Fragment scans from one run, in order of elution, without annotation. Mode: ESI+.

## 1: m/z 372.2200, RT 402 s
327.2872, 100.0
288.2593, 72.1
355.3124, 52.9
354.3041, 48.0
309.3340, 25.0
326.2686, 13.7
289.2628, 7.0
270.2921, 4.8
312.3290, 3.9
295.1450, 3.6
340.3465, 3.3
328.3761, 2.1

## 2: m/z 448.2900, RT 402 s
283.2415, 100.0
403.3729, 95.5
385.3471, 58.5
431.4601, 26.6
430.4878, 24.8
367.3090, 17.8
123.1218, 17.0
157.1953, 16.6
402.4856, 15.6
351.4038, 14.6
97.1189, 12.0
413.5034, 10.2
171.1349, 9.2
318.2165, 8.4
393.3726, 8.3
432.4398, 8.0
284.0658, 7.7
207.2082, 6.6
172.0872, 6.2
388.4270, 5.7
179.2238, 5.6
335.3816, 5.5
113.1389, 5.5
327.1418, 5.2
404.3319, 4.9
125.1402, 4.8
265.3221, 4.7
325.1363, 4.5

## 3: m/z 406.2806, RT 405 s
304.1657, 100.0
322.1759, 65.6
378.3340, 50.9
361.1273, 26.5
361.2314, 23.3
360.2277, 20.6
360.1246, 14.4
220.1077, 13.0
221.1169, 8.3
97.0649, 8.1
209.1170, 7.2
113.0597, 6.3
140.1435, 5.5
99.0441, 5.2
123.0804, 4.2
121.1011, 3.9
99.0804, 3.6
388.2483, 3.5
101.0597, 3.2
111.0804, 3.0
115.0755, 2.7
125.0958, 2.5
348.2301, 2.4
109.1011, 2.4
206.1178, 2.4
389.1212, 2.3
135.0808, 2.3
131.0705, 2.2

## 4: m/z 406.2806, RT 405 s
304.2703, 100.0
378.4568, 33.3
361.2753, 32.7
360.3058, 24.2
388.3906, 24.2
389.2873, 15.7
343.2468, 11.9
322.3126, 3.8
370.4237, 3.7
327.3664, 3.5
374.3852, 3.3
306.3334, 3.2
276.3193, 2.8
348.3984, 2.4
209.2339, 2.2
387.4706, 2.1
371.3474, 2.0

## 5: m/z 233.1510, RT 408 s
215.2528, 100.0
205.2324, 45.5
111.0919, 22.8
216.2295, 19.2
175.1572, 13.4
173.2037, 12.9
177.0980, 10.4
149.1220, 7.8
151.1158, 7.7
175.9030, 5.7
126.1577, 5.1
133.1617, 5.1
161.1405, 4.4
203.2607, 4.1
190.1974, 3.2
218.0642, 3.0
153.1905, 2.5
139.1535, 2.5
108.9553, 2.1
133.9917, 2.1
206.1803, 2.0

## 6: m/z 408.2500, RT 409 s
408.2486, 100.0
361.2358, 76.0
292.2019, 63.4
260.1517, 62.6
332.2332, 22.5
291.1941, 15.3
360.2279, 11.4
345.1999, 6.0
372.2277, 5.9
363.1242, 4.4
336.1916, 3.4
344.1967, 2.9
318.1817, 2.7
288.1707, 2.6
362.1217, 2.6
374.2435, 2.5
390.2371, 2.3
277.1581, 2.2
159.0678, 2.1
306.1822, 2.0
286.1549, 1.9
308.1964, 1.8

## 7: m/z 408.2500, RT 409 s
292.3267, 100.0
332.4078, 29.1
360.3961, 13.6
293.0016, 12.3
362.3611, 10.2
363.3808, 7.7
361.4127, 6.8
390.4398, 6.0
345.3958, 2.6

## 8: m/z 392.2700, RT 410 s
292.2927, 100.0
374.3503, 14.3
329.2447, 10.7
295.2846, 10.5
99.0719, 5.2
347.3032, 5.1
157.1449, 4.9
311.3149, 3.2
375.3047, 2.7
171.1379, 2.4
113.1048, 2.3
123.0569, 2.0

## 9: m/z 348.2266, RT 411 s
330.3807, 100.0
264.2792, 34.3
285.3429, 23.1
265.3330, 19.0
331.3516, 18.0
303.3592, 17.3
274.3437, 17.0
113.1428, 9.6
293.3422, 9.6
292.2938, 9.4
284.6994, 6.8
316.3120, 6.8
320.3138, 6.5
288.2672, 5.0
109.0751, 4.9
187.2144, 4.8
329.3672, 4.6
136.1468, 4.2
141.0765, 4.1
181.0923, 4.1
209.2677, 4.0
257.3188, 3.5
210.2585, 3.1

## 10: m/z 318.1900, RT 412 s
171.1230, 100.0
301.3278, 32.2
169.1750, 19.2
255.1990, 15.2
299.3072, 8.6
234.2954, 7.9
153.1108, 7.6
258.2567, 7.2
235.2319, 7.1
99.1159, 6.9
199.1457, 6.8
171.9682, 5.3
195.1467, 5.3
107.0581, 4.9
166.8172, 4.8
217.2511, 3.8
238.2374, 3.6
177.0247, 3.4
301.9463, 3.2
164.1784, 3.0
243.2025, 2.5
259.2788, 2.5
286.3325, 2.4
213.1689, 2.3
181.2135, 2.2
188.2169, 2.2

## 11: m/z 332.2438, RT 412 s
269.2285, 100.0
287.3214, 92.4
315.3224, 81.4
211.2664, 40.4
272.3197, 23.5
269.9460, 17.6
169.2059, 12.7
139.1813, 10.9
185.2361, 9.1
151.0868, 8.3
109.0539, 8.1
127.1246, 7.8
247.1029, 7.3
170.0796, 7.2
248.0869, 7.1
186.1062, 6.7
313.6686, 6.4
121.1612, 6.2
197.2415, 5.6
137.1204, 5.4
171.1973, 5.3
227.2414, 5.2
252.2161, 4.1

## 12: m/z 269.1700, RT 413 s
195.2151, 100.0
213.2106, 72.4
123.1134, 62.8
194.2063, 56.1
210.8672, 52.7
237.2796, 50.0
179.1494, 40.2
151.0944, 37.8
153.1406, 32.5
169.1575, 30.7
127.1591, 22.4
227.0618, 20.6
171.1781, 17.3
207.2319, 15.4
143.0476, 14.9
222.2613, 14.4
193.2198, 14.3
183.2010, 13.9
131.1483, 11.5
197.1866, 11.3
239.0355, 10.0

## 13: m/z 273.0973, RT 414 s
213.2306, 100.0
90.0840, 39.9
255.3129, 19.2
203.1650, 9.9
231.2700, 5.7
245.1400, 5.3
149.1777, 5.3
237.2520, 2.9
256.2479, 2.6

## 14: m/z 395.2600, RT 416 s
308.1971, 100.0
350.2076, 66.2
266.1499, 42.9
332.1971, 29.8
319.1846, 5.9
324.2223, 4.3
309.2007, 4.3
332.2417, 3.5
292.1970, 3.2
311.1794, 2.4
359.2070, 2.3
140.1433, 2.3
123.1171, 2.0

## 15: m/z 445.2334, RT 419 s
429.2869, 100.0
427.4551, 54.1
376.4317, 21.6
400.3852, 21.1
357.2972, 17.6
387.3434, 17.2
413.3908, 15.9
377.3698, 15.8
381.4296, 15.8
385.3622, 14.3
339.2188, 14.1
313.3379, 13.1
295.3029, 10.5
329.3546, 10.2
311.3353, 9.9
269.3192, 9.4
255.3007, 9.1
436.8539, 8.2
399.4612, 7.6
428.3795, 7.0
181.1531, 7.0
426.2860, 6.8
389.3936, 6.4
327.3987, 6.3
297.3459, 5.4
299.2562, 5.4
412.4799, 5.3
197.2416, 5.3

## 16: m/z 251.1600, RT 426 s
233.2548, 100.0
123.1080, 55.9
215.2435, 26.7
191.1407, 26.4
205.2133, 11.7
209.1597, 11.5
234.1967, 9.3
175.1313, 8.9
195.2243, 8.3
177.1754, 7.4
223.1868, 5.1
113.1161, 5.0
159.1466, 4.4
121.1598, 4.2
217.1544, 3.9
151.1295, 3.8
137.0273, 3.6
179.2169, 3.4
149.1708, 3.2
147.1622, 3.2
181.2265, 3.0
129.1498, 2.8
189.2157, 2.7
194.2468, 2.4
138.1137, 2.4
169.1843, 2.1

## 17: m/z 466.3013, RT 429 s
448.4286, 100.0
408.3936, 91.8
421.3595, 79.6
449.4374, 51.2
420.4358, 35.6
403.4399, 25.3
434.4280, 22.1
257.2963, 12.9
447.5221, 12.8
157.0949, 12.6
390.3776, 10.9
123.1379, 9.5
430.3292, 9.0
369.4105, 8.6
392.4443, 8.6
389.3686, 8.1
431.5161, 6.4
379.4229, 6.1
387.3836, 5.8
422.2888, 5.6
181.1264, 5.4
336.4098, 5.2
113.1066, 5.1
318.3666, 5.0
310.3188, 4.9
364.3638, 4.9
141.1478, 4.9
378.3574, 4.9

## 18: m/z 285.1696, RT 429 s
225.2590, 100.0
268.3215, 98.2
239.2968, 65.4
197.2233, 53.8
266.3034, 51.7
210.2206, 36.1
253.2577, 35.9
121.1338, 32.5
167.0978, 30.9
123.1091, 30.2
209.2014, 29.0
149.1581, 25.1
183.0427, 25.1
213.2477, 22.6
212.1878, 19.8
151.0942, 18.0
221.2740, 17.9
171.2216, 15.9
141.1770, 15.9
240.2493, 14.5
189.1882, 13.9
172.2224, 13.5
161.1363, 13.2
185.2040, 13.0
99.1073, 12.7
241.2480, 12.6
198.0576, 12.3
184.0520, 12.2

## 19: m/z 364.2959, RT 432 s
277.1902, 100.0
318.1806, 98.5
319.2010, 96.4
157.0494, 61.0
336.1911, 45.9
213.0762, 42.4
345.2350, 29.5
346.2052, 28.5
280.1635, 28.5
293.2044, 27.0
203.0904, 25.7
185.0438, 21.5
224.1634, 16.2
280.0589, 16.1
331.3092, 12.3
246.8000, 12.1
151.9586, 11.5
258.0176, 11.5
114.9232, 10.4
139.0744, 10.0

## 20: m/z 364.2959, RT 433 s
319.2469, 100.0
273.2459, 6.3
320.1954, 5.1
347.3832, 3.9
280.3311, 2.7
301.2360, 2.0

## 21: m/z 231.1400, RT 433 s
203.1653, 100.0
189.1444, 85.5
175.1505, 68.7
187.1172, 56.6
109.1367, 43.5
213.1694, 37.3
135.1339, 36.8
149.1347, 36.6
161.1988, 12.1
159.1885, 7.5
201.2513, 7.4
171.2107, 6.1
147.1465, 4.6
195.1416, 4.5
123.1407, 4.3
176.0693, 3.9
121.0498, 3.5
184.1713, 3.3
125.1405, 3.2
83.0903, 3.1
214.2065, 3.1
157.1104, 3.1
173.9419, 3.0
186.1337, 2.1
107.1426, 2.1

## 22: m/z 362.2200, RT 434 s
344.3817, 100.0
345.2640, 91.8
247.3126, 88.1
123.1670, 42.3
99.1202, 32.8
279.2109, 30.3
248.2435, 29.2
292.3652, 24.2
181.1259, 22.7
299.2818, 21.4
215.2458, 21.3
141.1318, 19.8
113.1307, 19.4
317.3835, 19.2
157.1635, 17.7
330.3850, 15.4
343.3358, 14.7
167.1624, 14.3
115.1376, 12.3
101.0546, 10.9
111.1410, 9.9
295.2106, 9.2
152.9113, 7.7
249.2486, 7.6
288.3091, 7.4
345.9732, 7.3
302.3154, 7.0
107.1108, 6.5

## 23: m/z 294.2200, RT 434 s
276.2702, 100.0
182.1370, 52.2
164.2048, 43.3
238.2887, 33.3
277.3464, 23.0
258.3154, 12.2
266.2899, 7.4
194.2072, 7.3
204.1322, 4.9
249.1961, 4.3
248.2943, 4.2
250.3159, 3.3
223.1949, 3.2
236.2188, 2.7
157.0121, 2.3
111.1425, 2.2
177.1999, 2.2

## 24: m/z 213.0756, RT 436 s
185.1119, 100.0
167.1352, 48.1
195.2031, 31.9
153.1155, 12.4
138.1646, 8.0
185.8368, 5.1
177.2147, 3.2
155.1405, 2.0
157.1148, 2.0

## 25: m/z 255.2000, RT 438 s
237.2854, 100.0
154.1724, 14.7
195.2452, 13.2
219.2357, 9.6
113.0615, 4.7
238.2709, 4.6
102.1331, 3.5
123.1477, 3.4
197.2044, 2.7
137.1451, 2.5
155.1763, 2.4
227.2841, 2.2
167.1379, 2.1

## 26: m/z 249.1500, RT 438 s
231.2743, 100.0
203.2521, 46.6
127.0791, 14.9
189.1628, 10.3
207.2444, 7.0
221.2708, 6.5
149.1225, 6.4
135.1408, 5.0
179.1816, 3.6
232.2529, 3.6
123.1318, 3.0
132.1480, 2.9
165.2084, 2.6
193.2288, 2.5

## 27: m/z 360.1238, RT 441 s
342.3573, 100.0
277.1984, 26.9
315.3165, 25.0
343.3255, 16.9
297.3480, 15.3
286.2982, 5.6
325.4019, 3.4
276.2534, 3.2
155.1977, 3.0
278.0824, 2.9
183.1385, 2.8
318.3658, 2.7
125.1635, 2.5
279.3395, 2.4

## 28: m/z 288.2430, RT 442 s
271.2776, 100.0
253.2176, 33.0
272.1357, 8.3
256.0795, 7.4
149.1531, 6.7
230.2397, 6.5
157.1493, 5.5
231.1895, 4.5
217.1897, 3.9
250.2502, 3.7
189.2273, 3.6
178.1390, 3.4
247.2727, 3.4
191.9568, 3.0
184.2227, 2.7

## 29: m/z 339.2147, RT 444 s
263.1617, 100.0
163.0727, 25.9
339.2144, 15.1
309.2035, 6.0
245.1510, 5.6
233.1509, 3.8
293.1721, 3.7
239.1252, 2.9
209.1145, 2.1

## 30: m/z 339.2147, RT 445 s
263.3305, 100.0
309.3557, 11.4
293.3585, 6.6
307.3731, 5.7
264.2303, 4.9

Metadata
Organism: Homo sapiens
Acquired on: LTQ Orbitrap Velos
Treatment: mock infection
Method: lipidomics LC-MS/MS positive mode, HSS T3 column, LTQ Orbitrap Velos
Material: primary human airway epithelial cells
Time: 0 h
Project: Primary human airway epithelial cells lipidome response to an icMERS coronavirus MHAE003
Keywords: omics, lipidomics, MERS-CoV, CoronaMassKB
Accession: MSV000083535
